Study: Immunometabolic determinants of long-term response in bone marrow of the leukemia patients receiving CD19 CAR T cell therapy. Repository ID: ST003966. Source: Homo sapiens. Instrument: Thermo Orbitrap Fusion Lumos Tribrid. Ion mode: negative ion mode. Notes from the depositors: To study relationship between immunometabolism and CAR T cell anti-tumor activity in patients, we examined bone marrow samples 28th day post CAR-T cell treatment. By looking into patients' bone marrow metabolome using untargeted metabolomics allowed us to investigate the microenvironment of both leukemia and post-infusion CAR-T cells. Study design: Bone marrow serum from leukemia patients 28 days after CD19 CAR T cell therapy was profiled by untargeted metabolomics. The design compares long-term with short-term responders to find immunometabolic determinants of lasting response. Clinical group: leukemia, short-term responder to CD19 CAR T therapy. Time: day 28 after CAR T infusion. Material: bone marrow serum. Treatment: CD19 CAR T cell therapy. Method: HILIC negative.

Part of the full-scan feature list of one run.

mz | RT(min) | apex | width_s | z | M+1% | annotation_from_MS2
349.184 | 8.68 | 1.3e6 | 2 | 1 | 14 | C12H25N6O6-
256.091 | 8.69 | 1.7e6 | 4 | 1 | 9 |
232.925 | 8.74 | 1.5e6 | 8 | - | - |
89.024 | 8.75 | 4.7e6 | 25 | - | - | C3H5O3-
172.958 | 8.75 | 2.2e6 | 9 | - | - |
112.986 | 8.76 | 5.9e6 | 2 | - | - |
101.024 | 8.82 | 4.2e6 | 2 | 1 | 4 | C4H5O3-
112.986 | 8.84 | 4.8e6 | 2 | - | - |
101.025 | 8.84 | 3.8e6 | 2 | 1 | 5 | C4H5O3-
89.024 | 8.89 | 4.7e6 | 11 | - | - | C3H5O3-
193.035 | 8.90 | 3.0e6 | 4 | 1 | 7 | C6H9O7-
112.986 | 8.91 | 6.9e6 | 8 | - | - |
154.062 | 8.92 | 4.4e6 | 19 | 1 | 7 | histidine, C6H9N3O2 [M-H]-
146.046 | 8.96 | 1.7e7 | 2 | 1 | 6 | C5H8NO4-
128.035 | 8.96 | 1.6e6 | 3 | 1 | 5 | C5H6NO3-
102.056 | 8.96 | 1.6e6 | 2 | 1 | 5 | C4H8NO2-
315.081 | 8.96 | 1.5e6 | 2 | - | - |
195.045 | 8.96 | 2.1e6 | 3 | 1 | 6 |
89.024 | 8.97 | 4.7e6 | 4 | - | - | C3H5O3-
696.773 | 8.97 | 2.2e6 | 2 | 2 | 71 |
195.051 | 8.97 | 1.3e6 | 16 | 1 | 8 |
112.986 | 9.02 | 7.2e6 | 8 | 1 | 2 |
172.958 | 9.02 | 1.7e6 | 5 | - | - |
132.030 | 9.06 | 4.1e6 | 4 | 1 | 4 |
352.997 | 9.06 | 2.9e6 | 3 | 1 | 10 |
195.045 | 9.06 | 2.9e6 | 7 | 1 | 6 |
191.020 | 9.06 | 1.6e6 | 7 | 1 | 6 | Citric acid, C6H8O7 [M-H]-
343.995 | 9.10 | 2.7e7 | 6 | 1 | 13 |
112.986 | 9.10 | 4.8e6 | 5 | - | - |
342.000 | 9.10 | 1.7e6 | 6 | 1 | 11 |
601.778 | 9.10 | 1.4e6 | 2 | 2 | 60 |
89.025 | 9.18 | 4.0e6 | 2 | - | - | C3H5O3-
274.104 | 9.19 | 4.8e6 | 3 | 1 | 10 | C10H16N3O6-
89.024 | 9.22 | 4.8e6 | 5 | - | - | C3H5O3-
131.083 | 9.24 | 1.8e6 | 2 | 1 | 5 | C5H11N2O2-
173.104 | 9.25 | 8.4e6 | 3 | 1 | 7 | C6H13N4O2-
89.024 | 9.26 | 4.7e6 | 17 | - | - | C3H5O3-
96.960 | 9.29 | 3.8e7 | 2 | 1 | 0 |
195.045 | 9.29 | 4.9e6 | 7 | 1 | 7 |
145.098 | 9.29 | 4.3e6 | 3 | - | - |
191.020 | 9.29 | 3.0e6 | 7 | 1 | 7 | Citric acid, C6H8O7 [M-H]-
174.937 | 9.30 | 2.5e6 | 3 | - | - |
96.960 | 9.31 | 6.9e7 | 3 | 1 | 0 |
194.928 | 9.31 | 2.5e7 | 3 | 1 | 0 |
112.986 | 9.32 | 2.6e6 | 2 | - | - |
216.909 | 9.33 | 2.1e6 | 6 | - | - |
131.083 | 9.35 | 2.6e6 | 5 | 1 | 6 | C5H11N2O2-
154.062 | 9.36 | 1.8e6 | 5 | 1 | 6 |
112.986 | 9.38 | 5.5e6 | 2 | - | - |
96.960 | 9.38 | 3.6e6 | 2 | - | - | HO4S-
296.038 | 9.42 | 1.1e7 | 3 | 1 | 8 | C8H14N3O5S2-
239.017 | 9.43 | 1.7e7 | 5 | 1 | 6 | Cystine, C6H12N2O4S2 [M-H]-
260.998 | 9.45 | 2.8e6 | 8 | 1 | 6 |
112.986 | 9.51 | 6.1e6 | 9 | - | - |
89.024 | 9.54 | 4.3e6 | 9 | - | - | C3H5O3-
112.986 | 9.59 | 6.0e6 | 4 | - | - |
141.017 | 9.60 | 4.1e6 | 235 | 1 | 5 | C4H6NaO4-
112.986 | 9.61 | 5.1e6 | 2 | - | - |
89.024 | 9.66 | 4.3e6 | 30 | - | - | C3H5O3-
201.026 | 9.81 | 1.7e7 | 11 | - | - |
202.027 | 9.81 | 5.2e6 | 11 | 1 | 6 |
343.037 | 9.81 | 4.3e6 | 6 | 1 | 35 |
203.023 | 9.81 | 2.5e6 | 11 | 1 | 6 |
379.004 | 9.81 | 2.1e6 | 8 | 1 | 35 |
112.986 | 9.93 | 3.8e6 | 8 | - | - |
112.986 | 10.02 | 4.1e6 | 5 | - | - |
112.986 | 10.09 | 4.6e6 | 9 | - | - |
89.025 | 10.13 | 4.0e6 | 2 | - | - | C3H5O3-
232.975 | 10.15 | 2.7e6 | 120 | - | - |
112.986 | 10.17 | 3.9e6 | 2 | - | - |
89.024 | 10.18 | 4.2e6 | 4 | - | - | C3H5O3-
217.003 | 10.21 | 7.7e6 | 19 | 1 | 6 |
89.025 | 10.21 | 3.7e6 | 2 | - | - | C3H5O3-
112.986 | 10.30 | 4.1e6 | 6 | - | - |
89.025 | 10.41 | 4.0e6 | 2 | 1 | 4 | C3H5O3-
89.024 | 10.47 | 4.4e6 | 6 | 1 | 4 | C3H5O3-
89.024 | 10.51 | 4.2e6 | 2 | 1 | 4 | C3H5O3-
112.986 | 10.63 | 5.5e6 | 24 | - | - |
112.986 | 10.83 | 5.2e6 | 8 | - | - |
112.986 | 10.88 | 4.8e6 | 6 | - | - |
89.025 | 10.93 | 3.7e6 | 2 | - | - | C3H5O3-
112.986 | 10.95 | 5.1e6 | 8 | - | - |
89.024 | 11.09 | 4.3e6 | 8 | - | - | C3H5O3-
89.024 | 11.21 | 4.2e6 | 7 | - | - | C3H5O3-
112.986 | 11.26 | 5.8e6 | 7 | - | - |
112.986 | 11.40 | 5.5e6 | 6 | - | - |
89.024 | 11.42 | 4.5e6 | 6 | - | - | C3H5O3-
112.986 | 11.53 | 5.3e6 | 2 | - | - |
89.024 | 11.53 | 4.4e6 | 4 | - | - | C3H5O3-
89.024 | 11.59 | 4.4e6 | 2 | - | - | C3H5O3-
112.986 | 11.62 | 6.7e6 | 11 | - | - |
89.024 | 11.67 | 4.6e6 | 11 | - | - | C3H5O3-
89.024 | 11.75 | 4.6e6 | 6 | - | - | C3H5O3-
112.986 | 11.86 | 6.6e6 | 11 | - | - |
89.024 | 11.87 | 4.5e6 | 6 | - | - | C3H5O3-
112.986 | 11.99 | 5.5e6 | 2 | - | - |
89.024 | 12.01 | 4.5e6 | 17 | - | - | C3H5O3-
112.986 | 12.26 | 6.2e6 | 2 | - | - |
112.986 | 12.48 | 5.7e6 | 2 | - | - |
112.986 | 12.74 | 5.9e6 | 2 | - | - |
